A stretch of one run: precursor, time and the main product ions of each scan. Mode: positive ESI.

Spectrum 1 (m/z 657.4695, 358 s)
147.1136 = 8
175.1476 = 9
251.1617 = 47
252.1667 = 15
269.1337 = 9
277.2161 = 8
291.1960 = 12
291.2322 = 14
307.2264 = 9
331.2652 = 19
332.2708 = 9
347.2587 = 8
353.2446 = 10
371.2594 = 13
403.2502 = 12
405.2586 = 35
581.4131 = 16
582.4218 = 14
583.4322 = 14
639.4660 = 11
655.4543 = 38
657.4689 = 100

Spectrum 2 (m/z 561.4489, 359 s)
149.0950 = 3
149.1310 = 2
163.1484 = 3
165.0922 = 2
171.1154 = 2
175.1461 = 3
193.1637 = 2
235.2117 = 2
249.1840 = 2
281.2040 = 2
289.2161 = 11
291.2312 = 4
329.2486 = 5
332.2279 = 3
333.2783 = 2
345.2410 = 5
346.2487 = 2
347.2633 = 4
349.2329 = 2
543.4535 = 2
559.3987 = 8
561.4496 = 100

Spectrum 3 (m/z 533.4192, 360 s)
145.1008 = 6
147.1176 = 8
149.1311 = 10
159.1172 = 15
161.1298 = 5
163.1457 = 10
164.1507 = 5
177.1635 = 5
235.2064 = 9
251.1604 = 48
252.1637 = 6
267.1558 = 6
275.2368 = 23
303.2695 = 9
315.2705 = 10
331.2644 = 38
332.2676 = 10
333.2789 = 8
334.2836 = 5
431.3142 = 7
531.3817 = 28
533.4165 = 100

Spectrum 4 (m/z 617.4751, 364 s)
147.1163 = 31
163.1494 = 27
251.1611 = 28
267.1950 = 27
291.2320 = 21
317.2499 = 23
327.2316 = 27
328.2333 = 22
329.2485 = 73
331.2239 = 45
331.2629 = 63
333.2753 = 29
345.2444 = 85
346.2471 = 24
355.2632 = 29
475.9874 = 26
477.9899 = 46
540.0074 = 100
543.3994 = 42
558.0120 = 33
583.4323 = 33
615.4244 = 50

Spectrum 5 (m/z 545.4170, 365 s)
210.1870 = 6
289.2174 = 6
331.2244 = 64
332.2278 = 16
543.4022 = 100
545.4149 = 33

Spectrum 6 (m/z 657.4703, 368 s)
147.1163 = 3
235.2051 = 2
251.1627 = 8
269.1359 = 2
291.1916 = 2
291.2336 = 2
317.2084 = 6
318.2129 = 2
331.2614 = 6
332.2697 = 2
357.2769 = 4
371.2561 = 2
401.2306 = 3
403.2459 = 52
404.2491 = 11
405.2520 = 4
571.4308 = 8
572.4390 = 3
581.4171 = 2
582.4172 = 2
655.4621 = 5
657.4696 = 100

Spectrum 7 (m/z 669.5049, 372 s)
145.1006 = 17
149.1334 = 9
163.1475 = 18
269.1372 = 18
273.2237 = 15
291.2348 = 20
292.2369 = 10
303.1962 = 15
321.2421 = 20
329.2471 = 12
330.2633 = 9
331.2607 = 25
345.2473 = 17
363.2544 = 10
371.2543 = 25
387.2522 = 14
389.2699 = 10
405.2687 = 17
593.4194 = 10
666.4787 = 10
667.4838 = 23
669.5052 = 100

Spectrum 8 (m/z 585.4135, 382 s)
145.1001 = 1
149.1322 = 1
161.1314 = 1
163.1493 = 1
251.1254 = 14
252.1288 = 3
253.1765 = 1
289.2189 = 1
289.2479 = 1
291.2328 = 1
323.2730 = 2
329.2443 = 1
331.2617 = 2
341.2826 = 1
357.2753 = 1
371.2562 = 9
372.2578 = 3
471.3439 = 19
472.3487 = 6
473.3501 = 1
583.4353 = 11
585.4131 = 100

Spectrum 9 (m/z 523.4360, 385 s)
145.1016 = 6
147.1151 = 6
149.1309 = 14
151.1129 = 4
159.0910 = 43
159.1163 = 5
160.0754 = 100
161.0774 = 7
163.1465 = 6
173.1335 = 6
177.1019 = 83
178.1063 = 6
195.1729 = 8
205.1952 = 15
215.1790 = 8
219.2127 = 5
223.2043 = 4
233.1911 = 9
237.1846 = 7
237.2224 = 7
251.2001 = 44
252.2040 = 8

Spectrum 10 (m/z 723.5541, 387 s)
145.0990 = 17
159.1148 = 22
161.1297 = 17
175.1497 = 21
227.1421 = 19
275.2377 = 28
291.2311 = 18
313.2532 = 22
317.2126 = 28
319.2421 = 24
329.2490 = 24
331.2627 = 80
337.2528 = 63
338.2537 = 17
353.2466 = 18
354.2787 = 100
355.2666 = 38
356.2707 = 17
357.2792 = 26
371.2559 = 21
721.5406 = 53
723.5559 = 50

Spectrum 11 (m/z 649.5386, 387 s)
145.1002 = 9
149.1333 = 22
163.1482 = 15
263.2020 = 11
289.2150 = 9
313.2520 = 13
329.2505 = 12
331.2622 = 70
332.2648 = 22
333.2797 = 16
343.2273 = 10
345.2419 = 21
346.2507 = 16
347.2547 = 19
371.2582 = 14
385.2407 = 9
611.4633 = 94
612.4667 = 34
613.4742 = 17
646.4792 = 19
647.3871 = 13
647.4847 = 100

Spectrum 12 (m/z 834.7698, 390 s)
193.1569 = 1
245.1783 = 1
289.2181 = 1
307.1883 = 1
313.2526 = 3
327.2327 = 1
329.2478 = 1
331.2621 = 7
332.2610 = 2
345.2400 = 3
355.2716 = 1
361.3183 = 1
362.3064 = 1
363.2068 = 2
371.2571 = 2
486.4313 = 36
487.4321 = 11
488.4348 = 3
834.7701 = 100

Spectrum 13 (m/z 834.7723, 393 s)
331.2643 = 3
345.2408 = 1
347.2619 = 2
349.3558 = 1
486.4322 = 34
487.4347 = 12
488.4355 = 2
831.5895 = 1
834.7686 = 100

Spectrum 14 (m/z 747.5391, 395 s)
147.1162 = 1
273.2228 = 1
275.2365 = 1
289.2174 = 1
291.2306 = 4
313.2525 = 2
327.2199 = 1
329.2025 = 1
329.2474 = 1
331.2632 = 5
332.2690 = 1
345.2006 = 1
345.2440 = 1
347.2627 = 1
355.2644 = 1
371.2572 = 1
413.2620 = 2
414.2673 = 1
431.2733 = 1
619.4136 = 1
745.5480 = 3
747.5386 = 100

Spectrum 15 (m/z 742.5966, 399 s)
147.1190 = 9
163.1456 = 6
173.1286 = 6
213.1630 = 5
291.2311 = 8
313.2566 = 8
327.2345 = 11
329.2487 = 9
331.2604 = 23
333.2795 = 8
337.2496 = 7
345.2410 = 11
355.2636 = 100
356.2661 = 29
357.2737 = 7
369.2805 = 10
371.2585 = 7
373.2724 = 10
413.2626 = 6
671.4865 = 7
705.5454 = 7
739.5394 = 8

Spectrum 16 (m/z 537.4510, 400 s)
149.1333 = 13
153.1277 = 8
159.1188 = 4
161.1303 = 4
163.1477 = 5
173.1325 = 4
177.1641 = 5
195.1350 = 4
205.1964 = 5
215.1758 = 11
223.0630 = 100
224.0687 = 9
225.0619 = 18
233.1926 = 9
237.1078 = 5
245.2271 = 3
251.2004 = 23
291.1878 = 4
375.3285 = 8
501.3976 = 8
535.4017 = 7
535.4416 = 9

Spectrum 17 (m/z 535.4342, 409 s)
149.1315 = 2
156.1768 = 1
173.1311 = 2
175.1476 = 1
198.1850 = 16
199.1879 = 4
216.1967 = 3
251.2071 = 1
310.3116 = 1
331.2614 = 3
532.3936 = 7
533.3290 = 2
533.3746 = 4
533.4192 = 3
535.4341 = 100

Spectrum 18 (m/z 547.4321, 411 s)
145.1016 = 8
149.1317 = 12
153.1290 = 13
159.1176 = 7
161.1294 = 11
163.1448 = 7
212.2009 = 6
235.2035 = 13
263.2073 = 7
291.2344 = 6
401.3074 = 7
544.4813 = 7
545.4037 = 100
547.4320 = 63

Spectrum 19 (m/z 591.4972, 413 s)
149.1319 = 3
163.1465 = 3
282.2755 = 3
291.2308 = 7
321.2399 = 40
322.2440 = 8
331.2641 = 6
589.4799 = 100

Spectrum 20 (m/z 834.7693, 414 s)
331.2653 = 1
349.3436 = 1
469.4050 = 1
486.4306 = 34
487.4350 = 14
488.4381 = 2
834.7690 = 100

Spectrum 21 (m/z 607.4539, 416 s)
149.1304 = 4
153.1291 = 5
167.1464 = 3
235.2070 = 4
261.1835 = 3
263.2065 = 3
269.1330 = 21
294.2091 = 5
323.2563 = 41
324.2607 = 10
331.2535 = 4
332.2657 = 4
333.2753 = 5
336.3220 = 3
363.2467 = 3
605.4240 = 35
605.5128 = 100
607.4526 = 34

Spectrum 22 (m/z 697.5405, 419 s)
149.0948 = 4
163.0740 = 4
163.1474 = 3
289.2166 = 100
290.2195 = 21
291.2280 = 5
299.2371 = 5
303.2352 = 4
317.2483 = 8
327.2337 = 28
328.2357 = 5
329.2396 = 3
331.2619 = 3
345.2417 = 45
346.2448 = 13
347.2524 = 4
363.2539 = 8

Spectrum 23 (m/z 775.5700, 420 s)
291.2340 = 1
303.2317 = 1
329.2457 = 2
331.2630 = 5
332.2654 = 2
333.2772 = 1
353.2471 = 2
355.2613 = 1
371.2547 = 10
372.2594 = 3
373.2727 = 4
407.2234 = 1
619.4183 = 1
701.5067 = 3
702.5204 = 2
703.5263 = 1
737.5123 = 1
738.4965 = 1
772.5809 = 1
773.4548 = 1
773.5528 = 2
775.5697 = 100

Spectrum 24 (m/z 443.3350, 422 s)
164.0805 = 3
197.0780 = 3
443.3353 = 100

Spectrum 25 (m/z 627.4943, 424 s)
147.1166 = 5
163.1474 = 9
201.1618 = 4
235.1270 = 4
245.2234 = 4
275.2361 = 3
293.2492 = 4
295.1584 = 3
295.2250 = 19
313.2543 = 5
327.2278 = 3
331.2643 = 16
345.2428 = 6
353.2120 = 3
355.2592 = 11
371.2560 = 59
372.2653 = 11
571.5054 = 5
624.0261 = 9
624.5248 = 8
625.4816 = 63
627.4963 = 100

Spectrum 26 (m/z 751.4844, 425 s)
145.1004 = 5
147.1167 = 14
149.0952 = 5
149.1307 = 4
159.1151 = 5
161.1341 = 8
249.1863 = 4
275.2377 = 33
276.2392 = 6
285.2554 = 6
289.2138 = 7
313.2516 = 18
329.2508 = 8
331.2631 = 100
332.2661 = 24
333.2764 = 10
345.2394 = 6
347.2524 = 5
381.2220 = 5
385.2365 = 12
719.5187 = 15
749.5287 = 6

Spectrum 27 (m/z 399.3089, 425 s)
326.3433 = 9
341.0888 = 5
342.1049 = 6
396.4200 = 18
397.4275 = 9
399.3087 = 100

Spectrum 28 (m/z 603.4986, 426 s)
147.1157 = 6
257.2253 = 3
259.2082 = 5
265.2129 = 5
275.2370 = 100
276.2400 = 21
277.2424 = 3
313.2542 = 5
331.2632 = 31
332.2672 = 9
600.4673 = 3

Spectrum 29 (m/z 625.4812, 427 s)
371.2568 = 46
372.2587 = 8
393.9679 = 4
415.9793 = 3
476.0005 = 3
477.9820 = 6
540.0056 = 17
558.0157 = 5
622.0310 = 100
623.0318 = 29
625.4811 = 58

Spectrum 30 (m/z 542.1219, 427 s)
147.1170 = 8
167.0578 = 7
235.1377 = 5
282.0459 = 5
300.0649 = 9
301.0605 = 13
302.0602 = 8
303.0563 = 7
347.9730 = 5
542.1228 = 100

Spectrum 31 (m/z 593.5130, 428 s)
183.0977 = 13
245.2256 = 3
307.2270 = 10
308.2298 = 3
323.2570 = 47
324.2627 = 10
519.4025 = 59
520.4078 = 13
591.3159 = 3
591.3951 = 6
591.4961 = 100

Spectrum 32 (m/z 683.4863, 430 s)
155.0679 = 5
269.1359 = 100
270.1385 = 13
271.1398 = 3
273.2193 = 5
329.2477 = 17
331.2628 = 5
347.2601 = 8
585.4146 = 24
586.4194 = 8
681.4979 = 3

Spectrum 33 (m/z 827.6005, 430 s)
147.1176 = 3
159.1169 = 2
239.1994 = 4
240.2012 = 2
257.2056 = 2
275.2379 = 1
295.1559 = 1
313.2491 = 6
314.2574 = 2
315.2541 = 1
321.2370 = 2
331.2626 = 14
332.2711 = 5
333.2741 = 2
351.2300 = 2
361.3106 = 21
362.3150 = 4
371.2611 = 2
791.5409 = 1
824.6082 = 2
825.5898 = 4
827.6032 = 100

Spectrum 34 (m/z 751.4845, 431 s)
145.0989 = 6
147.1149 = 9
159.1164 = 5
161.1320 = 6
171.1144 = 5
175.1464 = 4
275.2371 = 16
299.2389 = 4
307.1833 = 6
313.2521 = 10
317.2829 = 9
327.2322 = 13
329.2443 = 6
331.2632 = 100
332.2661 = 23
345.2453 = 8
361.3097 = 4
363.2054 = 12
381.2205 = 4
385.2359 = 6
661.5240 = 5
719.5184 = 7

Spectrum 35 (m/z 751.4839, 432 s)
145.1015 = 7
147.1161 = 20
159.1181 = 7
161.1316 = 6
271.2040 = 6
275.2379 = 32
276.2430 = 5
299.2372 = 7
309.1823 = 4
313.2542 = 14
317.2807 = 4
327.2324 = 19
328.2404 = 4
329.2462 = 6
331.2637 = 100
332.2669 = 15
333.2739 = 7
335.2162 = 5
345.2433 = 8
363.2094 = 13
365.2076 = 4
381.2189 = 6

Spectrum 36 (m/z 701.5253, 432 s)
145.1011 = 15
147.1152 = 22
149.1315 = 11
157.1021 = 8
159.1159 = 13
161.1315 = 11
163.1491 = 9
171.1173 = 8
183.1186 = 8
313.2544 = 17
315.2650 = 7
317.2834 = 8
331.2629 = 100
332.2701 = 23
333.2771 = 15
367.2390 = 10
369.2393 = 13
371.2568 = 8
665.5494 = 28
666.5574 = 16
699.5204 = 14
701.5251 = 18

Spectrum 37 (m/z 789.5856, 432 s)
147.1147 = 1
237.2217 = 1
313.2570 = 1
315.2673 = 1
331.2618 = 2
333.2820 = 1
345.2480 = 1
369.2370 = 1
619.4180 = 1
786.5914 = 1
787.5768 = 1
789.5853 = 100

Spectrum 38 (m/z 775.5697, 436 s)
145.1027 = 6
313.2516 = 8
331.2621 = 40
332.2655 = 7
345.2422 = 10
367.2244 = 7
371.2556 = 52
372.2564 = 9
373.2687 = 9
385.2368 = 15
403.1959 = 10
441.2814 = 50
442.2841 = 11
443.2740 = 8
701.5190 = 34
702.5120 = 23
703.5067 = 6
737.4899 = 28
738.4923 = 10
739.4828 = 14
773.5652 = 8
775.5673 = 100

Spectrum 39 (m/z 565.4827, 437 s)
151.1474 = 4
163.1439 = 3
184.1727 = 3
254.2440 = 3
298.2743 = 13
324.3271 = 6
338.3425 = 100
339.3447 = 34
340.3403 = 3
562.3956 = 7
562.4503 = 14
563.4617 = 58

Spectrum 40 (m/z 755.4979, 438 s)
163.1468 = 8
289.2171 = 9
299.2377 = 12
327.2311 = 28
328.2343 = 7
331.2628 = 21
345.2432 = 31
363.2087 = 18
363.2535 = 47
364.2114 = 10
364.2552 = 7
365.2077 = 13
383.2158 = 8
385.2343 = 58
386.2369 = 12
387.2507 = 10
401.1808 = 7
719.5210 = 100
720.5265 = 48
721.5305 = 14
753.5715 = 7
755.4985 = 92

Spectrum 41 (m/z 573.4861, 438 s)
147.1161 = 6
149.1319 = 15
153.1265 = 7
163.1467 = 5
171.1386 = 4
189.1673 = 5
240.2319 = 100
241.2342 = 18
254.2093 = 5
256.2275 = 6
258.2421 = 18
313.2549 = 7
315.2663 = 5
317.2870 = 7
333.2789 = 5
334.2796 = 5
335.2953 = 7
347.2917 = 4
375.3316 = 7
537.4645 = 5
555.4778 = 6
573.4845 = 31

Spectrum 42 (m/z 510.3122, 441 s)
248.1644 = 46
249.1688 = 8
266.1762 = 2
398.1868 = 9
399.1864 = 2
436.4545 = 5
510.3117 = 100

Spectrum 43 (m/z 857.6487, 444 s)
331.2617 = 2
855.6301 = 3
857.6500 = 100

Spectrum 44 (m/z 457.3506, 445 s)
209.0796 = 5
457.3506 = 100

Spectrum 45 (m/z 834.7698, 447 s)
486.4299 = 28
487.4330 = 14
488.4458 = 5
499.3160 = 5
834.7714 = 100

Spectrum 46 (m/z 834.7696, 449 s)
147.0793 = 2
329.2510 = 1
331.2599 = 2
469.4031 = 2
486.4307 = 35
487.4348 = 13
488.4350 = 2
499.3244 = 6
500.3270 = 2
517.3981 = 2
834.7696 = 100

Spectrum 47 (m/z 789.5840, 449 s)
331.2644 = 4
455.2964 = 59
456.3040 = 10
786.5897 = 2
787.5628 = 4
789.5854 = 100

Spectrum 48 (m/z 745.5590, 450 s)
149.1324 = 4
277.2212 = 3
331.2274 = 3
331.2643 = 9
337.2519 = 5
358.3127 = 4
371.2501 = 3
411.2722 = 47
412.2755 = 10
693.5815 = 12
694.5697 = 3
743.6015 = 4
745.5576 = 100

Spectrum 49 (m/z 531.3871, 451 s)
529.3624 = 4
531.3875 = 100

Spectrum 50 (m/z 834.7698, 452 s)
350.3427 = 1
371.2508 = 1
486.4305 = 34
487.4334 = 13
488.4375 = 2
834.7695 = 100

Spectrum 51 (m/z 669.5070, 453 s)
149.1338 = 4
159.1138 = 4
223.2087 = 4
333.2763 = 4
335.2230 = 7
471.3392 = 7
513.4015 = 5
527.4019 = 8
667.4808 = 4
669.5055 = 100

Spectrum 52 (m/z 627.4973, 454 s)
625.4994 = 6
627.4979 = 100

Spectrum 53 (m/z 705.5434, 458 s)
171.1156 = 2
331.2553 = 2
333.2805 = 2
353.2532 = 1
357.2780 = 2
371.2543 = 42
372.2553 = 13
373.2366 = 1
429.2941 = 2
437.3156 = 2
549.4616 = 2
647.5071 = 1
669.5835 = 2
673.5364 = 1
702.5179 = 1
703.5543 = 3
705.5439 = 100

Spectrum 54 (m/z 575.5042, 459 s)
145.1016 = 17
149.1329 = 42
153.1286 = 12
159.1155 = 25
161.1296 = 17
175.1495 = 13
187.1466 = 11
205.1945 = 12
258.2437 = 13
307.2242 = 17
315.2673 = 28
317.2818 = 100
318.2909 = 24
521.4692 = 14
539.4871 = 22
540.4832 = 23
557.4944 = 39
558.4961 = 25
573.4033 = 15

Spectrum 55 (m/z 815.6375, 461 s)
361.3084 = 7
444.2844 = 5
479.2484 = 13
483.3300 = 28
484.3337 = 9
777.5637 = 5
813.6221 = 8
815.6356 = 100

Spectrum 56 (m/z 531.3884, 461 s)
529.3801 = 4
531.3889 = 100

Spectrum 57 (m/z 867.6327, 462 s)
159.1169 = 5
353.2444 = 8
865.6417 = 10
867.6359 = 100

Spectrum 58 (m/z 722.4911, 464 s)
439.2039 = 17
440.2055 = 5
495.2664 = 89
496.2686 = 29
497.2698 = 5
551.3286 = 100
552.3322 = 38
553.3344 = 6
607.3914 = 88
608.3936 = 34
609.3997 = 7
663.4541 = 59
664.4579 = 28
665.4629 = 7
685.4344 = 41
686.4370 = 7

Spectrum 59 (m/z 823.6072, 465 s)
331.2659 = 9
821.5712 = 5
823.6057 = 100

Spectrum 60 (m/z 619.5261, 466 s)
275.2366 = 42
313.2573 = 14
331.9561 = 17
333.9504 = 16
393.9757 = 17
413.9795 = 15
475.9921 = 15
477.9992 = 17
540.0063 = 84
541.0102 = 20
616.5231 = 14
619.5286 = 100

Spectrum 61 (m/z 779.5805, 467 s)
335.2355 = 2
337.2425 = 2
353.2492 = 2
371.2620 = 2
411.3260 = 6
412.3281 = 3
445.3286 = 2
777.5884 = 3
779.5820 = 100

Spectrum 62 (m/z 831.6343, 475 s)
486.4367 = 12
831.6312 = 100

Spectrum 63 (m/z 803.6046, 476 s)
803.6021 = 100

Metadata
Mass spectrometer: maXis
Preparation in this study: Chemically synthesized acyl ester mixtures; LC-MS/MS on Bruker maXis HD Q-ToF, Kinetex polar C18 column, water/acetonitrile with 0.1% formic acid gradient, positive mode.
Method: LC-MS/MS, maXis Q-ToF, positive mode
Material: synthetic acyl ester mixture with fatty acid C22:3
Run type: standard
Dataset: Synthetic mixtures of acyl esters
